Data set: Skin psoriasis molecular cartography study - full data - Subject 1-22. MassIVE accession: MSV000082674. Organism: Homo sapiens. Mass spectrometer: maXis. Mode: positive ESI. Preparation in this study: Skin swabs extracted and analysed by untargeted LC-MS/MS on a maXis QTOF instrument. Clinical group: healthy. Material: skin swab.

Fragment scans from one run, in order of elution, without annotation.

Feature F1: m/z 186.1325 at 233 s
strong (>30%): 163.1141 181.1271 186.1295
medium (5-30%): 127.0927 141.9553 145.1025 147.0988 164.1130 165.1200 170.0719

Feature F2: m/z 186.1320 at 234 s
strong (>30%): 145.1063 163.1163 164.1181 186.1312
medium (5-30%): 76.0294 140.9986 146.1075 161.1000 181.1279 182.1317

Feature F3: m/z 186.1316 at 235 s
strong (>30%): 163.1171 181.1264 186.1320
medium (5-30%): 85.1003 128.9499 145.1032 146.1099 164.1142 180.1147 181.9467

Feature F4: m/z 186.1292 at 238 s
strong (>30%): 163.1158 181.1262 186.1325
medium (5-30%): 128.0952 128.9505 132.9791 136.0871 145.1056 164.1188 182.1328

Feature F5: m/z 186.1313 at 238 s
strong (>30%): 163.1163 186.1301
medium (5-30%): 75.0263 89.0366 127.0943 145.1042 164.1129 169.0822 179.9576 181.1263

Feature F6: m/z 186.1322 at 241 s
strong (>30%): 163.1148 181.1268 186.1300
medium (5-30%): 75.0268 99.0568 123.1174 145.1104 146.1010 152.0186 164.1165

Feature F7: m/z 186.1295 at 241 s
strong (>30%): 163.1165 186.1314
medium (5-30%): 117.0713 145.1041 181.1265 182.1268
weak (<5%): 89.0454 127.0921 143.9988 163.0893

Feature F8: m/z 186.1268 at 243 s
strong (>30%): 163.1161 181.1261
medium (5-30%): 75.0257 116.9859 145.1051 151.0337
weak (<5%): 99.0593 107.0541 143.0857 164.1104

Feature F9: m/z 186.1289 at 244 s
strong (>30%): 163.1166 186.1320
medium (5-30%): 79.0231 145.1021 164.1198 181.1250
weak (<5%): 121.0670 135.0861 139.0754 163.1758

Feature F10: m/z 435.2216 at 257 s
strong (>30%): 237.1291 321.1460 339.1557 357.1685 397.2003 415.2097 435.2193
medium (5-30%): 171.0813 398.2076 416.2161

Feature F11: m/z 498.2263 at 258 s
strong (>30%): 457.1986 458.2010
medium (5-30%): 107.0513 181.0684 382.2249 435.2067 436.2327 475.2215 476.2146 498.2244

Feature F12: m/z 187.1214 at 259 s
strong (>30%): 181.1257 187.1199
medium (5-30%): 76.0245 95.0189 127.0945 142.9677 145.1112 153.0068
weak (<5%): 163.1311

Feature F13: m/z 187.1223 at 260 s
strong (>30%): 181.1278 187.1206
medium (5-30%): 163.1101 177.0240 182.1230

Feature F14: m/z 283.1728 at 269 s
strong (>30%): 107.0494 283.1735
medium (5-30%): 95.0873 147.0769 171.0213 189.1297 261.9809 267.1195 267.1894 281.1629

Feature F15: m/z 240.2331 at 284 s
strong (>30%): 176.9652 183.1719 223.1625

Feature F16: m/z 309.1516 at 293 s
strong (>30%): 235.0763 309.1477
medium (5-30%): 107.0494 161.0610 162.0648 179.0790 185.0958 228.0817 249.1155 252.0859

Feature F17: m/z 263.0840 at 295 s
strong (>30%): 263.0818
medium (5-30%): 120.0873 199.0604 203.0312 207.0347 218.0811 225.0384 227.0234 228.0308 235.0879

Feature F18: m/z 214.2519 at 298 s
strong (>30%): 214.2529
medium (5-30%): 213.1127
weak (<5%): 214.6779

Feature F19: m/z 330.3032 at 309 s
strong (>30%): 294.2804 312.2897 330.3058
medium (5-30%): 178.1000 236.2272 264.2622 283.0797 289.0216 295.2859 296.2726

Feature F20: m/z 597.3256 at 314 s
strong (>30%): 437.2059 595.3393 597.3313
medium (5-30%): 317.1716 327.9930 345.2867 356.1263 438.2271 443.1666 594.3345

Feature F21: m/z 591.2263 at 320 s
strong (>30%): 137.0614 189.0902 205.0548 247.0599 327.1666
medium (5-30%): 161.0557 177.0546 178.0197 295.1360 399.2493

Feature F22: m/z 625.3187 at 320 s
strong (>30%): 622.0238 623.0408 625.3258
medium (5-30%): 132.1058 241.9424 307.2226 359.1814 393.9689 437.2159 477.9980

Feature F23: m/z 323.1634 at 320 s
strong (>30%): 323.1672
medium (5-30%): 105.0690 174.0661 175.0809 181.1363 190.9394 196.0313 267.0985 276.1776 301.0695

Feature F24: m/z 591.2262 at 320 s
strong (>30%): 137.0596 247.0594
medium (5-30%): 189.0905 203.1080 205.0522 209.1216 248.0610 263.1028 327.1630 405.1931

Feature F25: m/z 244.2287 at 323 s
strong (>30%): 244.2300
medium (5-30%): 110.1028 123.1219 227.1991
weak (<5%): 228.2004

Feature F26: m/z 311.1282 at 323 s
strong (>30%): 311.1307
medium (5-30%): 189.1137 210.1574 230.1017 231.1069 247.0783 257.1821 262.1091 265.1726 278.0413

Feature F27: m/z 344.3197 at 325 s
strong (>30%): 308.2932 326.3098 341.1293 344.3156
medium (5-30%): 276.2539 278.2840 289.1739 309.2968 310.2837 325.2859

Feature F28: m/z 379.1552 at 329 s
strong (>30%): 379.1524
medium (5-30%): 83.0444 115.1135 263.0796 277.1943 295.1530 295.1968 313.1451 329.2079 377.1722

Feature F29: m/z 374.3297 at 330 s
strong (>30%): 237.1140 255.2298 374.3275
medium (5-30%): 91.0528 119.0470 238.1223 256.2353 332.1689 357.2230
weak (<5%): 255.3131

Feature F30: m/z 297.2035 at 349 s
strong (>30%): 297.2062
medium (5-30%): 175.1148 182.1576 239.2504 263.0438 278.2453 282.2806
weak (<5%): 203.1827

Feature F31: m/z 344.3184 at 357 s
strong (>30%): 123.0785 245.1574 283.2675
medium (5-30%): 88.0747 260.9237 284.2661

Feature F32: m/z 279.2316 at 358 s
strong (>30%): 279.2342
medium (5-30%): 95.0820 149.0279 160.1214 163.1529 168.1031 181.1286 196.0586 224.0691 235.0534

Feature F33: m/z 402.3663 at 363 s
strong (>30%): 283.2647
medium (5-30%): 284.2657
weak (<5%): 107.0911 325.2042

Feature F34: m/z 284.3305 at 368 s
strong (>30%): 284.3340
medium (5-30%): 90.9745 97.0985 123.0718 183.0616 237.2311
weak (<5%): 91.0533 169.1576 246.2317 248.9411

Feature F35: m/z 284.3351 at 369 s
strong (>30%): 284.3326
medium (5-30%): 125.0612 156.9903 197.0298 237.2301 240.1374 247.2450 249.2239 265.2175 267.1608

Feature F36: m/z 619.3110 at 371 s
strong (>30%): 619.3098
medium (5-30%): 245.9374 269.9391 331.9541 415.9909 499.3655 540.0052
weak (<5%): 177.1124 225.9331 351.9624

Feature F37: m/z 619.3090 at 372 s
strong (>30%): 619.3095
medium (5-30%): 331.9523 393.9711 499.3590 540.0073
weak (<5%): 244.9247 321.2423 395.9713 415.9698 495.3382

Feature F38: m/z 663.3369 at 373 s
strong (>30%): 663.3400
medium (5-30%): 543.3893 544.3864
weak (<5%): 184.0757 285.1243 290.1649 337.2019 392.3181 544.8213 596.3080

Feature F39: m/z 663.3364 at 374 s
strong (>30%): 663.3352
medium (5-30%): 113.0553 254.0110 288.1604 525.3207 543.3828 583.4573
weak (<5%): 207.1717 399.3202 544.3866

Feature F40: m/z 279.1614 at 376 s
strong (>30%): 149.0231 205.0871
medium (5-30%): 143.1061 149.1287 257.1527 261.0526
weak (<5%): 123.0785 221.2251 253.9377 261.2206

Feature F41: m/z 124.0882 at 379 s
strong (>30%): 124.0868
medium (5-30%): 97.0651 107.0600

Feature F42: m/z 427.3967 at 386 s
strong (>30%): 324.3255
medium (5-30%): 325.3259
weak (<5%): 95.0869 133.0828 168.0426 259.1573 261.1623 327.0065 411.2520 412.2930

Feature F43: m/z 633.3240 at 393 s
strong (>30%): 633.3254
medium (5-30%): 99.0812 195.9653 229.1637 241.1032 337.1967 513.3734 533.2695 621.1917
weak (<5%): 240.1286

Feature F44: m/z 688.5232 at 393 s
strong (>30%): 688.5276
medium (5-30%): 89.0558 177.1102 238.1666 266.1548 283.1786 305.2220 317.3079 635.3935 671.4877

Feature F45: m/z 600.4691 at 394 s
strong (>30%): 600.4744
medium (5-30%): 133.0866 177.1109 583.4367 584.4418
weak (<5%): 87.0512 117.0936 283.2680 321.2361 539.3958

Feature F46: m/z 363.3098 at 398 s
strong (>30%): 195.1179 363.3058
medium (5-30%): 90.0613 123.1098 152.0978 177.1106 247.1786 257.2450 361.3754

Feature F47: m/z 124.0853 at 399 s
strong (>30%): 124.0873
medium (5-30%): 123.0808 123.1006 124.0360

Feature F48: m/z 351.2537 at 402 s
strong (>30%): 351.2523
medium (5-30%): 113.0803 131.0903 151.0941 292.2456 313.2903 329.1638 334.3066 347.6677 349.2758

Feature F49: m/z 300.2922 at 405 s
strong (>30%): 300.2900
medium (5-30%): 89.0608 282.2495 282.2780 283.2677 298.3524
weak (<5%): 179.1807 245.2285 284.2185

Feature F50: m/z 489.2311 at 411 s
strong (>30%): 105.0709 173.0971 249.1127
medium (5-30%): 83.0485 106.0680 269.1339 293.0991 391.3346 487.3463 489.2261

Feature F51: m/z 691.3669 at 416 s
strong (>30%): 691.3644
medium (5-30%): 571.4145
weak (<5%): 133.0935 189.1291 197.2222 483.3841 545.3340 572.4222 591.4356 688.4243

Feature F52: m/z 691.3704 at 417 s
strong (>30%): 691.3680
medium (5-30%): 571.4177 572.4271
weak (<5%): 233.0789 233.1568 235.1747 262.1158 531.2631 587.4083 611.4868

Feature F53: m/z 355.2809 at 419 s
strong (>30%): 355.2798
medium (5-30%): 313.2916 331.3022 332.3034
weak (<5%): 157.0990 168.1296 279.2252 296.1037 333.2967 353.2621

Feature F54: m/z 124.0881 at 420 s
strong (>30%): 124.0870
medium (5-30%): 83.0609

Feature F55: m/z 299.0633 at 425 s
strong (>30%): 299.0634
medium (5-30%): 225.0401 227.0477 252.9844 266.9964 268.0066 283.0389 285.0061 285.0229 287.0334

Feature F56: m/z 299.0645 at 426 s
strong (>30%): 267.0007 267.9955 299.0624
medium (5-30%): 222.9344 225.0441 249.0143 249.9937 268.9966 285.0252 286.0032

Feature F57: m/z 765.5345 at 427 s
strong (>30%): 765.5325
weak (<5%): 109.0676 213.1135 284.2724 353.2682 354.2630 383.2314 589.3061 761.5673 763.5776

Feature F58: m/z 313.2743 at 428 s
strong (>30%): 299.0625
medium (5-30%): 225.0443 248.9957 266.9971 281.0519 283.0312 300.0627 301.0584
weak (<5%): 107.0542 266.0114

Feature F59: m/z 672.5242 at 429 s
strong (>30%): 133.0861 672.5317
medium (5-30%): 137.1360 141.1688 177.1110 229.1680 431.1833 449.3212 655.5032 669.4788

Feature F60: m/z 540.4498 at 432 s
strong (>30%): 523.4203 524.4210 540.4467
medium (5-30%): 133.0873 177.1139 197.2244 221.1361 327.1968 328.2086 525.4281

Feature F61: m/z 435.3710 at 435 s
strong (>30%): 89.0608 104.0412 133.0881 177.1150 221.1375 239.1549 240.1523 286.2944 433.2505 435.3747

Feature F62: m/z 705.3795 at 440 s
strong (>30%): 705.3866
medium (5-30%): 293.1973 579.9827 585.4197
weak (<5%): 118.0839 249.1604 391.2392 586.4349 625.4796 645.0101

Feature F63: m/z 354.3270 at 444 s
strong (>30%): 331.3035
medium (5-30%): 95.0167 109.0971 125.0785 135.0799 313.2981 332.3052 349.3217
weak (<5%): 149.0988 333.3114

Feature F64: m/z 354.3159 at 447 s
strong (>30%): 331.3019
medium (5-30%): 95.0151 114.0776 117.0776 127.0919 147.0833 313.2935 332.3027 333.3094 350.3171

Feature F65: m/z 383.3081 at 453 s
strong (>30%): 167.0704 253.1879 381.3152
medium (5-30%): 124.0513 175.1234 191.0662 228.1434 326.0988 365.3197 366.3335

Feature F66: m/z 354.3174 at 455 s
strong (>30%): 313.2867 331.3033 332.3055 354.3176
medium (5-30%): 89.0463 119.0728 131.0848 147.0881 155.1831 261.2272

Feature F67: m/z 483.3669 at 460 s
strong (>30%): 189.1140 481.3690
medium (5-30%): 95.0500 109.1004 125.0959 182.1301 211.1368 227.1276 339.2866 465.3915

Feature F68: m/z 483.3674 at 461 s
strong (>30%): 481.3637 483.3690
medium (5-30%): 97.0994 125.0992 189.1138
weak (<5%): 85.0910 97.0637 107.0858 293.1840 481.2699

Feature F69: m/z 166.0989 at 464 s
strong (>30%): 166.0981
medium (5-30%): 124.0834 125.0853
weak (<5%): 120.0791

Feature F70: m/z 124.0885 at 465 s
strong (>30%): 124.0872
medium (5-30%): 123.0915

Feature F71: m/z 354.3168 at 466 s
strong (>30%): 331.3049 354.3184
medium (5-30%): 97.0500 99.0579 109.1027 111.1249 127.0976 311.2811 313.2964 332.3006

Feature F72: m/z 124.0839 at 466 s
strong (>30%): 124.0880
medium (5-30%): 124.0376

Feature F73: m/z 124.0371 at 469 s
strong (>30%): 124.0878
medium (5-30%): 124.0358
weak (<5%): 123.0469 123.0945

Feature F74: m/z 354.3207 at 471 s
strong (>30%): 331.3032 354.3170
medium (5-30%): 121.0720 131.0911 147.0877 313.2979 314.2962 332.3081 333.3082
weak (<5%): 117.0736

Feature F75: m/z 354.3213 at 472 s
strong (>30%): 331.3029 354.3167
medium (5-30%): 95.0171 111.1152 195.0630 313.2922 332.3080 333.3022 349.3116 350.3117

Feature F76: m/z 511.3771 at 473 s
strong (>30%): 122.1062 187.1482 189.1647 201.1583 203.1747 263.2055 451.3550 509.3676 511.3839
medium (5-30%): 243.2058

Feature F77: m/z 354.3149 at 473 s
strong (>30%): 313.2906 331.3042 332.3015
medium (5-30%): 97.0472 117.0703 131.0881 149.1007 227.2169 229.1062 333.3117

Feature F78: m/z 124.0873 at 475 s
strong (>30%): 124.0866
medium (5-30%): 123.0928 124.0370

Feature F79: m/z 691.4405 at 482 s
strong (>30%): 691.4409
medium (5-30%): 209.0767 435.1954 503.3315 505.3507 506.3613 689.4678
weak (<5%): 193.0489 417.1972 483.3696

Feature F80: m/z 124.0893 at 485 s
strong (>30%): 124.0876
medium (5-30%): 124.0367
weak (<5%): 123.0790 123.0896 124.1175

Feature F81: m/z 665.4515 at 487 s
strong (>30%): 665.4584
medium (5-30%): 409.2226 663.4565
weak (<5%): 111.1123 171.1035 211.0878 392.3217 506.3514 643.5851 662.3831

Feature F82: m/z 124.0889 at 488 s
strong (>30%): 124.0870
medium (5-30%): 124.0341
weak (<5%): 123.0927

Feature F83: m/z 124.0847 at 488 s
strong (>30%): 124.0876
medium (5-30%): 124.0378
weak (<5%): 123.0835

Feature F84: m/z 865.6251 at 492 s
strong (>30%): 865.6215
weak (<5%): 117.0887 179.1219 180.0679 194.1337 477.3612 478.3599 591.3189 862.6776 863.5880

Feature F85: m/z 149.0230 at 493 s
strong (>30%): 149.0250
medium (5-30%): 121.0264

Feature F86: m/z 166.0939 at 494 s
strong (>30%): 124.0888

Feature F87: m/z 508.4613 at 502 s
strong (>30%): 239.1472 491.4259
medium (5-30%): 89.0587 183.2161 279.2101 291.1212 450.4079 453.3406 471.3149 492.4311

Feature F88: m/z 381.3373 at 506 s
strong (>30%): 381.3338
medium (5-30%): 95.0483 158.9764 340.8658
weak (<5%): 340.1671 377.9603 379.1645

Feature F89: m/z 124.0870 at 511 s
strong (>30%): 124.0869
medium (5-30%): 124.0366
weak (<5%): 123.0933

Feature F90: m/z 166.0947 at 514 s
strong (>30%): 124.0871
medium (5-30%): 82.0252 125.0835 149.0755 151.0124

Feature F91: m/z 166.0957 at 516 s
strong (>30%): 123.0882 124.0895 125.0831

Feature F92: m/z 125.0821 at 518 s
strong (>30%): 125.0847
medium (5-30%): 85.0292

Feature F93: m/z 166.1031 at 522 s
strong (>30%): 166.0999
medium (5-30%): 124.0874
weak (<5%): 126.0722

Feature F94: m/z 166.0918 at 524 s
strong (>30%): 124.0864
medium (5-30%): 83.0613 125.0837 151.0136

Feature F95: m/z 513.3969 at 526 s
strong (>30%): 142.9383 189.1667 191.1797 203.1801 513.4044
medium (5-30%): 163.1436 175.1484 192.1805 200.1110 454.3933

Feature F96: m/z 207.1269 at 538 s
strong (>30%): 165.1143 207.1241
medium (5-30%): 85.0601 166.0991 188.1251 190.1049 191.0453
weak (<5%): 181.0918 191.1133

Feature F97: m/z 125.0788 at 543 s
strong (>30%): 107.0613

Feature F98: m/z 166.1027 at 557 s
strong (>30%): 124.0863
medium (5-30%): 84.0434 85.0393 125.0760 148.1169 149.0747

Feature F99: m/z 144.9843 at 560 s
strong (>30%): 121.9666 144.9820
medium (5-30%): 85.0402 103.9573 122.9647 124.0628 131.9607

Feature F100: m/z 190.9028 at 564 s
strong (>30%): 105.0038 138.9048 150.1100 175.0897 189.0633 190.9028

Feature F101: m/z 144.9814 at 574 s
strong (>30%): 121.9659 144.9830
medium (5-30%): 104.0438 131.9595

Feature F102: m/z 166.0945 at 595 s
strong (>30%): 166.0967
medium (5-30%): 124.0857
weak (<5%): 81.0388 125.0659 151.0190

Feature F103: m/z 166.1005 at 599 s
strong (>30%): 166.0976
medium (5-30%): 107.9660 124.0866
weak (<5%): 80.9444 108.0608 123.0148
